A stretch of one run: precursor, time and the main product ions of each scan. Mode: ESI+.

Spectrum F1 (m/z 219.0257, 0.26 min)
219.0263 100
104.1043 35
149.9925 18
150.0155 8
190.8437 7
138.0532 6
151.1796 5
149.9594 5
130.0850 5
147.1129 5
204.0826 5
105.1081 4
129.0973 4
177.0626 3
202.0613 3
159.0504 3

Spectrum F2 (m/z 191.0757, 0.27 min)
191.0762 100
122.9208 35
124.9001 9
173.0275 9
132.0744 9
147.0020 7
157.0600 6
124.9230 5

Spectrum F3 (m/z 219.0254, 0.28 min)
219.0252 100
104.1053 29
116.0685 16
150.0113 9
105.1074 6
138.0608 6
203.0354 5
186.0735 5
130.0502 5
147.1107 5
204.0462 5
129.1014 4
174.0712 4
130.0842 4
128.0251 4
104.0833 4
174.0144 4
159.0466 3
175.1069 3
90.9697 3

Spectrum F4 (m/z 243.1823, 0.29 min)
104.1049 100
243.1811 13
203.0486 12
132.0748 6
226.0614 5
110.0677 3
146.0666 2
183.1067 2
154.0462 2
185.9693 2
132.1152 2
105.1057 2
125.0685 2
129.0990 2
150.0127 2
120.0631 2
169.9742 2
198.9872 2
209.0587 2
239.1144 1
130.0840 1
147.1166 1

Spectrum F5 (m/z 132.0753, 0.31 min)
132.0754 100
86.0936 64
90.0525 14
87.0962 2
87.0240 1
115.0481 1
114.0664 1

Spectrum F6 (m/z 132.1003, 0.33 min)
132.1003 100
86.0937 94
87.0965 3
90.0523 3

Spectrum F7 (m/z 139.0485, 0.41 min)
139.0487 100
121.0371 14
93.0412 4
122.0413 3
123.0519 2
120.0382 1
97.0379 1
95.0528 1
84.0390 1
127.9748 1
137.0252 1
94.0367 1
134.9933 1

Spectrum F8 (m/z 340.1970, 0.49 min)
132.0999 100
86.0936 23
159.0239 10
133.1036 10
338.1396 3
188.1165 3
329.1806 3
301.0858 3
129.0942 3
134.0371 3
338.1952 3
192.0363 2
268.9523 2
196.9901 2
176.0682 2
179.0335 2
237.1349 2
123.1151 2
162.0763 2
189.0906 2
204.0689 2
84.0752 2

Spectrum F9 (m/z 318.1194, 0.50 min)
137.0438 100
182.0793 44
165.0537 28
316.1351 22
136.0747 19
132.0999 14
183.0854 13
130.0827 10
214.1177 7
86.0942 7
138.0526 6
147.0452 6
123.0394 4
143.1174 4
226.1075 4
292.0742 4
254.1390 4
118.0831 4
173.1244 4
216.0520 4
217.1384 4
156.0789 3

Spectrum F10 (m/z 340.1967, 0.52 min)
132.0999 100
86.0953 16
159.0235 13
133.1034 8
189.0860 4
87.0976 3
150.0633 3
98.0606 2
176.0855 2
182.0811 2
199.0532 2
272.0079 2
208.0887 2
276.0461 2
218.0160 2
315.0016 2
139.1097 2
251.0095 2
228.1032 2
249.1726 2
274.0927 2
118.0757 2

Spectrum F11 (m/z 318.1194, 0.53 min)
137.0441 100
182.0809 52
136.0735 21
165.0538 14
138.0489 10
189.1214 9
123.0413 9
86.0962 8
316.1487 7
147.1099 7
132.0968 6
147.0786 6
129.0977 6
147.0409 4
196.0745 4
142.1111 4
130.0443 3
143.1137 3
196.0957 3
137.0788 3
316.1045 3
132.9266 3

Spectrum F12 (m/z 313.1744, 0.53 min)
182.0800 100
132.0992 55
165.0515 43
294.0977 42
136.0739 40
276.0896 29
265.2524 18
123.0407 18
86.0927 15
183.0839 11
311.2896 11
119.0467 10
296.0991 9
147.0446 9
150.0568 8
295.1039 8
81.0660 7
266.2589 7
248.2467 6
247.2453 6
149.1309 6
111.1146 6

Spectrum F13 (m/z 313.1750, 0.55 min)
182.0798 100
132.1001 32
165.0541 28
136.0736 23
294.0983 15
311.2928 13
247.2420 10
265.2525 9
276.0915 8
86.0942 7
183.0850 7
296.1122 7
123.0418 6
119.0480 6
147.0433 4
150.0565 4
137.0761 3
135.1131 3
137.1323 3
133.1045 3
149.1298 2
166.0569 2

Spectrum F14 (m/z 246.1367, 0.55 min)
246.1345 100
200.1256 82
86.0935 71
228.1199 54
229.1182 48
113.0312 41
118.0827 33
227.1036 25
182.1144 24
230.1237 23
183.1057 22
171.1134 19
132.1023 17
186.1082 17
204.9765 16
144.0618 15
222.9896 13
116.0643 11
131.0560 11
84.0414 11
114.0510 11
135.9389 11

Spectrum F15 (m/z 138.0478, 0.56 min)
138.0491 100
110.0308 8
121.0814 8
121.0355 7
122.0199 7
96.0407 6
113.1082 6
91.0535 6
95.0560 6
119.0320 6
98.9762 5
109.0485 4
117.0566 4

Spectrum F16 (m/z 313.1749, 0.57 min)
182.0797 100
132.1004 41
136.0747 29
165.0534 24
311.2937 12
123.0414 9
183.0806 8
86.0932 7
294.1006 7
276.0869 6
265.2530 6
166.0529 5
119.0482 5
247.2411 4
296.1164 4
266.2538 4
295.1007 3
147.0421 3
133.1005 2
121.1004 2
150.0584 2
81.0687 2

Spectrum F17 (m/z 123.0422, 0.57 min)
123.0413 100
95.0463 29
80.0422 2
105.0434 2

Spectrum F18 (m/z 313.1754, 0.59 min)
182.0799 100
165.0538 36
136.0741 34
132.1003 30
311.2925 12
123.0410 12
265.2525 11
183.0824 11
294.0981 8
147.0431 7
86.0941 6
184.0835 5
137.0755 5
276.0914 5
247.2429 4
135.1158 4
296.1140 4
121.0611 3
83.0801 3
250.1058 3
131.0562 3
251.1174 2

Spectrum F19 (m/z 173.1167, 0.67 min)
84.0780 100
132.9600 100
143.9932 90
155.9739 83
84.9572 82
133.0651 56
130.0869 47
155.0823 42
86.9521 39
155.0361 38
167.0147 36
100.9893 35
170.1160 35
125.9799 32
165.1093 32
171.1129 32
129.1002 31
137.9875 31
164.0231 31
104.0660 29
113.0339 29
116.0662 28

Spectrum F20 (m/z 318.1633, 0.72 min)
316.1369 100
143.1172 41
126.0944 37
217.1156 36
147.1111 28
90.0510 26
301.1522 23
203.0648 22
171.1180 21
185.1238 20
274.1407 20
201.0620 19
199.1098 18
299.1682 18
187.0788 17
201.1179 17
84.0756 16
257.2455 16
130.0565 16
308.6667 16
127.0469 15
298.1121 15

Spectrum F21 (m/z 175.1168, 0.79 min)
175.1180 100
155.9713 28
115.0374 13
84.9613 12
120.0789 11
86.0931 10
133.9788 9
129.0027 9
149.0100 9
150.9690 9
116.0588 8
86.9525 8
99.0203 8
132.9541 8
157.0961 8
163.0372 8
129.9896 8
166.9872 8
84.0430 7
100.9889 7
159.0712 7
116.9840 7

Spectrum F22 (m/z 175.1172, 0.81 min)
175.1197 100
116.0665 24
142.9534 17
159.0762 16
158.0944 10
149.0118 9
128.0207 9
147.0714 9
98.9710 8
132.9536 7
98.1021 6
150.9648 6
84.0767 6
130.0865 6
86.0923 6
104.0669 6
131.0023 5
130.0448 5
111.9825 5
146.9970 5
156.9679 5
149.1093 4

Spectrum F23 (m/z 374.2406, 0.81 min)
374.2391 100
257.1237 34
203.1029 25
86.0934 22
201.1225 21
312.1053 21
204.1354 20
187.1018 20
356.1936 20
141.0982 18
163.0107 18
199.1518 18
244.0938 16
129.1005 15
331.7449 15
339.2828 15
353.1613 15
128.0822 14
155.0912 14
219.0462 14
285.1917 14
117.1005 14

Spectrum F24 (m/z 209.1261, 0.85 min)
200.1207 100
86.0929 57
175.1162 34
158.0896 27
197.1277 23
84.0409 18
171.1024 12
176.1197 12
185.1265 12
132.0985 12
156.1158 11
142.1403 10
204.9870 10
89.1032 9
134.0437 9
155.0763 9
113.0691 9
129.0855 8
116.0675 8
161.9994 8
100.0596 7
163.0927 7

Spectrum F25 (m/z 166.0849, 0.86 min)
120.0786 100
166.0840 82
121.0815 13
149.0587 3
131.0461 2
103.0504 2
143.9942 1

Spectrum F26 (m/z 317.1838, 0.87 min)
183.1103 100
229.1104 60
315.1037 57
147.0732 53
243.1273 50
86.0946 49
185.1335 49
200.1070 45
157.1383 41
300.1731 40
315.1794 37
122.0961 33
228.9570 33
133.0574 32
183.1536 32
90.0525 31
141.1241 30
256.1268 30
250.1241 29
133.1266 28
212.1086 28
269.0844 28

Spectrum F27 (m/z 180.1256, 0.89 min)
180.1272 100
175.1163 83
86.0927 64
136.0725 27
135.0710 24
130.0873 22
112.0894 21
156.1082 21
156.1209 21
175.9820 20
147.1127 19
157.9701 18
123.0185 17
157.1275 17
119.0447 15
164.0812 15
84.0769 14
139.9576 13
174.9734 13
176.1274 13
148.0506 12
99.0404 11

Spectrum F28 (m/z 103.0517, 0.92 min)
103.0517 100
75.0178 6

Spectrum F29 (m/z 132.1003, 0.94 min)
132.1003 100
86.0932 84
103.0519 30
104.0537 9
87.0993 6
115.0390 5
86.0698 5
102.9689 4
90.0492 4
77.0340 3
113.0197 3
105.8977 2

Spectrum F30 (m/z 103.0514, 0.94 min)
103.0518 100
77.0353 3
85.0279 3

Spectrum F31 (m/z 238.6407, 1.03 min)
182.0802 100
136.0750 77
193.0946 55
147.1117 46
86.0923 35
215.1367 33
173.1270 29
237.1258 29
123.0405 24
130.0839 24
129.1014 21
143.1025 21
95.0871 19
207.1140 19
170.0016 18
176.0788 17
202.8765 17
141.0636 16
130.0383 16
163.0430 16
197.1590 16
230.1088 16

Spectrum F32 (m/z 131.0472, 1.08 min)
103.0511 100
131.0459 44
86.0919 32
84.9565 8
77.0369 6
106.9583 6
129.0066 5
120.9650 5
86.0564 5
114.0528 5
84.0424 5
124.9704 4
88.9466 3
102.9695 3

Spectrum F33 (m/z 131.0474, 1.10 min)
103.0519 100
131.0455 80
86.0937 58
84.9579 18
120.9747 7
86.0660 7
110.0927 6
84.0426 6
102.0505 5
99.9726 5

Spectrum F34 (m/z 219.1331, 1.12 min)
219.1309 100
132.1004 40
173.1248 21
86.0930 19
130.0830 8
120.0790 7
128.1040 6
201.1166 5
130.0673 5
215.1201 5
132.0755 4
158.0920 4
200.0553 4
116.9950 4
133.1029 4
175.9854 4
195.0219 4
201.1434 4
165.0044 4
174.0558 4
217.1260 4
110.0711 3

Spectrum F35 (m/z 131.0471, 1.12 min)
103.0516 100
131.0465 55
84.9572 18
86.0931 13
84.0795 5
88.9875 5
105.0411 3
116.0188 2

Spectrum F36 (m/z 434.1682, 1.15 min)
137.0434 100
269.0871 23
432.2346 7
432.2838 6
166.0888 4
272.1027 4
432.2023 4
120.0785 3
138.0456 3
268.1046 2
204.0938 2
354.1181 2
331.2033 2
152.0546 2
151.0863 2
161.0693 2
219.1306 2
369.1182 2
175.1217 2
225.1343 2
173.0334 2
400.0846 2

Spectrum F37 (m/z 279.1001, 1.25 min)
150.0560 100
279.0974 58
260.1481 51
120.0783 39
174.9665 29
84.0406 21
168.0612 18
216.0696 18
129.0926 18
272.1307 15
232.1547 14
240.1009 14
150.1334 13
242.1351 13
262.1534 13
169.0363 12
131.0345 11
167.0211 11
189.0690 11
252.1081 11
130.0331 10
171.9524 10

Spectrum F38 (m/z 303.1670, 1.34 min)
143.1144 100
118.0818 83
285.2791 60
257.2526 58
183.1090 48
203.1001 46
130.0650 45
286.1348 45
139.0824 43
187.0668 43
201.1255 43
287.1117 43
149.0362 42
271.1349 42
301.1219 42
137.0949 41
130.0837 40
212.0724 40
258.8878 40
132.0993 39
166.0872 39
169.0656 39

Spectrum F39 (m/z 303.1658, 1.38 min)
203.1034 100
285.2802 91
95.0828 60
143.1113 56
185.0837 55
211.1470 53
234.1553 47
186.1326 43
175.1068 40
276.1660 39
280.1693 39
87.1011 37
215.8843 37
295.1736 37
202.1143 36
285.1455 36
200.1369 35
171.0865 34
264.1155 34
118.0825 33
167.1133 33
185.1236 33

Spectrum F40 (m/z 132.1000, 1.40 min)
132.1004 100
86.0934 82
84.9562 15
112.0271 9
98.9710 6
115.0356 6
87.0981 5
105.0299 5
113.8658 3

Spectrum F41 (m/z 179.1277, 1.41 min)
179.1303 100
86.0923 93
157.9719 48
162.0727 45
147.1135 39
84.0818 34
156.1280 26
87.0984 25
157.1027 25
120.0752 24
119.0143 23
116.9879 22
153.9998 22
129.0992 21
133.1039 21
177.0056 20
176.0256 19
165.1361 18
120.0452 16
98.9699 14
136.9497 14
144.0533 14

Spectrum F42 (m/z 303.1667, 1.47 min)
185.0928 100
215.1392 100
86.0926 97
110.0716 58
170.0447 49
187.1461 48
172.0692 47
185.1298 46
102.0505 44
285.2760 42
145.0545 41
191.0545 39
220.2048 39
197.1208 38
203.0992 38
257.2458 38
292.6831 38
161.0316 34
220.0855 34
258.0891 34
90.0583 33
179.0781 32

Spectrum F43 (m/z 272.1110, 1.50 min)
272.1090 100
215.1374 25
86.0927 24
127.0836 23
227.1064 14
84.0781 13
173.0876 11
155.0814 10
116.0730 9
175.1174 8
197.1255 8
114.0581 8
139.0899 7
157.1283 7
173.1106 7
202.1279 7
250.9716 7
110.0672 6
223.1522 6
141.1029 6
107.1030 6
228.1732 6

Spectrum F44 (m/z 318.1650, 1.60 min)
201.0877 100
173.1263 96
173.0944 90
86.0924 76
318.1622 64
201.1212 58
186.0881 48
148.0600 43
171.1121 38
129.1006 37
299.1678 36
316.1933 31
147.1114 29
120.0758 26
143.1133 26
203.1033 25
197.1281 24
200.1054 23
217.1172 23
229.1229 22
175.1086 21
200.1368 21

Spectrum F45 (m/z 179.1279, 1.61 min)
86.0936 100
179.1261 85
84.0771 14
129.1007 9
147.1150 7
110.0649 7
119.0476 5
154.9663 5
120.0464 4
116.9872 4
150.0169 4
155.0404 4
158.1216 4
172.1221 4
86.0689 4
137.0828 4
130.0799 4
116.0653 3
123.0846 3
152.0647 3
175.1157 3
85.9947 3

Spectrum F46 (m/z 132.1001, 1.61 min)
132.1002 100
86.0933 75
90.0546 13
87.0516 6
122.0172 6

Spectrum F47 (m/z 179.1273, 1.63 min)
86.0937 100
179.1263 72
147.1112 18
119.0462 14
129.0935 13
84.0775 9
151.0983 9
139.9635 8
175.1180 8
87.0964 6
152.0755 6
150.0102 5
130.0693 5
120.0263 5
145.0478 4
132.0770 4
132.0994 4
153.1406 4
160.0548 3
98.9701 3
175.1410 3
121.0734 3

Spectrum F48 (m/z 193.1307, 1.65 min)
86.0928 100
193.1298 53
175.1160 41
135.0428 17
164.9851 15
158.0875 14
176.1197 8
132.0768 8
140.0803 8
84.0764 7
116.0672 6
160.0644 6
164.0887 6
122.0256 6
180.9770 6
131.0636 5
169.0856 5
187.0958 5
146.9330 4
147.1102 4
151.1178 4
120.0788 4

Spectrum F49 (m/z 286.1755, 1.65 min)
215.1378 100
286.1777 97
153.0391 31
169.0955 30
171.1479 28
141.0987 28
86.0928 25
129.1018 22
116.0684 18
143.1104 16
269.1518 16
181.0966 15
84.0765 15
189.1212 15
216.1396 14
279.1455 14
118.0832 13
84.0395 13
199.1391 13
110.0682 12
159.0721 12
173.0922 11

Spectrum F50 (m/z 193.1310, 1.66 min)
86.0933 100
175.1164 71
193.1331 63
135.0440 26
122.0827 12
84.0774 11
158.0922 10
129.1026 10
166.1125 10
112.0842 10
184.1038 8
176.1184 7
101.0664 7
138.1010 6
150.1257 6
115.0558 6
127.0791 6
165.0818 6
182.0284 5
81.0661 5
130.0786 5
164.9809 5

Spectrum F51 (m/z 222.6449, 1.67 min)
120.0788 100
129.1017 30
86.0931 24
221.1298 17
84.0767 15
130.0825 14
173.1275 14
147.1090 13
121.0817 12
179.1268 11
221.1001 9
173.0895 8
127.0835 7
110.0690 6
138.0562 6
130.0636 6
175.1137 6
205.8211 6
157.0959 6
193.1357 6
213.1554 6
201.1157 5

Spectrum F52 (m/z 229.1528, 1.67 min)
229.1565 100
86.0927 70
129.0986 63
84.0774 38
147.1132 31
212.0869 28
136.0750 26
166.0582 25
175.1145 24
185.1643 19
84.0379 17
116.0676 16
217.1450 16
201.1273 15
212.1116 15
87.0963 15
205.1069 15
197.1279 14
223.1125 14
167.0880 13
101.0658 12
141.0989 12

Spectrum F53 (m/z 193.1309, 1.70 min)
86.0933 100
193.1308 54
175.1196 30
116.0681 12
135.0409 11
130.0825 8
170.1238 7
187.1016 6
115.0798 4
164.9854 4
118.0592 4
129.0954 4
112.0857 4
116.0519 4
126.0734 4
150.0645 4
111.9217 4
121.0794 4
183.1461 4
186.1189 4
117.0693 3
141.0904 3

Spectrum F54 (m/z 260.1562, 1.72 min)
260.1532 100
129.0990 87
86.0941 76
171.1100 66
84.0779 62
90.0513 55
175.1176 51
132.1000 41
147.1103 40
130.0838 38
214.1463 38
120.0784 32
143.1155 31
242.1472 31
136.0748 29
243.1312 28
250.1503 21
129.0616 18
251.1517 18
158.0890 17
116.0687 17
197.1285 17

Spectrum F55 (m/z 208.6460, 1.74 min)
129.1001 100
147.1116 42
130.0848 37
86.0937 36
143.1150 24
84.0778 19
157.0941 18
186.1227 13
180.1351 8
120.0780 7
207.1241 6
171.1109 6
149.1048 6
138.1067 6
200.1489 5
149.0589 5
175.1196 5
198.1391 4
205.1209 4
191.0858 4
155.0876 4
181.1369 4

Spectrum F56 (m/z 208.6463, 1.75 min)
129.0991 100
147.1101 44
86.0933 43
143.1165 30
84.0775 27
130.0845 16
157.0949 15
180.1349 10
120.0789 10
171.1133 9
186.1216 8
175.1169 7
144.1149 4
87.0972 4
131.0874 4
104.0514 4
197.1564 3
201.0912 3
126.0171 3
179.1200 3
207.1277 3
191.1190 3

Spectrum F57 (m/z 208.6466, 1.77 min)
129.1006 100
86.0930 66
147.1115 50
143.1161 34
130.0839 24
180.1360 22
84.0769 17
120.0786 17
175.1170 16
157.0952 15
130.1025 8
75.0522 7
171.1108 7
149.1122 7
186.1206 6
148.1101 6
181.1024 6
186.0857 5
112.0845 5
110.0690 5
207.1157 5
158.0986 4

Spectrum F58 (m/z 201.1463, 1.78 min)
86.0934 100
175.1187 51
201.1470 41
176.1207 9
199.1788 9
144.0993 8
129.1005 7
120.0802 7
130.0770 5
157.1332 5
184.0983 5
156.0767 4
130.0949 4
159.0935 4
110.0675 4
112.0831 4
158.0891 4
192.1143 3
192.8066 3
183.0010 3
192.1399 3
195.0202 3

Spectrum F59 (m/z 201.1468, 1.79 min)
86.0935 100
201.1468 58
175.1181 33
84.0782 12
129.1040 11
116.0672 10
144.1018 8
193.1244 6
158.0895 5
130.0964 5
158.9965 5
184.1002 5
173.1287 5
156.1069 4
139.0518 4
179.1157 4
83.0590 4
180.1263 4
192.1204 4
126.0544 4
153.1370 4
121.9656 4

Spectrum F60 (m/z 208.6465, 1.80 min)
129.1003 100
143.1161 50
86.0935 43
147.1109 37
130.0846 36
84.0783 27
157.0924 20
180.1365 19
175.1196 12
171.1094 12
120.0793 10
199.1251 8
121.0830 7
156.0764 6
110.0646 5
131.0860 5
200.1453 4
159.0923 4
200.1187 4
87.0999 4
162.0555 4
191.1167 4

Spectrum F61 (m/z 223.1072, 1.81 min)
120.0791 100
223.1052 81
166.0850 72
177.1033 40
86.0935 35
129.0988 32
143.1158 23
175.1194 19
84.0770 14
147.1104 14
130.0886 12
214.1309 9
149.0603 8
159.1114 7
127.0844 7
171.1151 6
197.0964 6
138.0538 6
173.1357 6
116.0674 5
155.0782 5
163.0365 5

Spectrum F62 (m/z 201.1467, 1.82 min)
201.1468 100
86.0937 95
175.1171 33
129.1014 18
158.0908 11
156.1114 10
84.0757 9
116.0658 8
147.1064 7
183.1292 5
87.0933 4
178.1337 4
132.0984 4
182.1087 3
154.0760 3
120.0745 3
176.1199 3
189.7811 3
147.0853 3
130.0870 3
141.9332 3
128.0207 3

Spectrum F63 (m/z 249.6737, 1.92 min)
86.0937 100
199.1805 64
175.1173 44
227.1743 29
200.1841 11
158.0910 8
87.0970 7
116.0674 5
228.1788 5
140.0802 4
112.0826 4
130.0939 4
129.0990 4
115.0819 4
176.1204 4
120.0777 3
84.0787 3
213.1215 3
212.1381 2
171.1839 2
221.1045 2
157.1059 2

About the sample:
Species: Mus musculus
Mass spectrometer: maXis
Preparation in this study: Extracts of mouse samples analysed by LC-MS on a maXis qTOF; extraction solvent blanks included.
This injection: genotype: Iga knockout; model: MUP-uPA
Project: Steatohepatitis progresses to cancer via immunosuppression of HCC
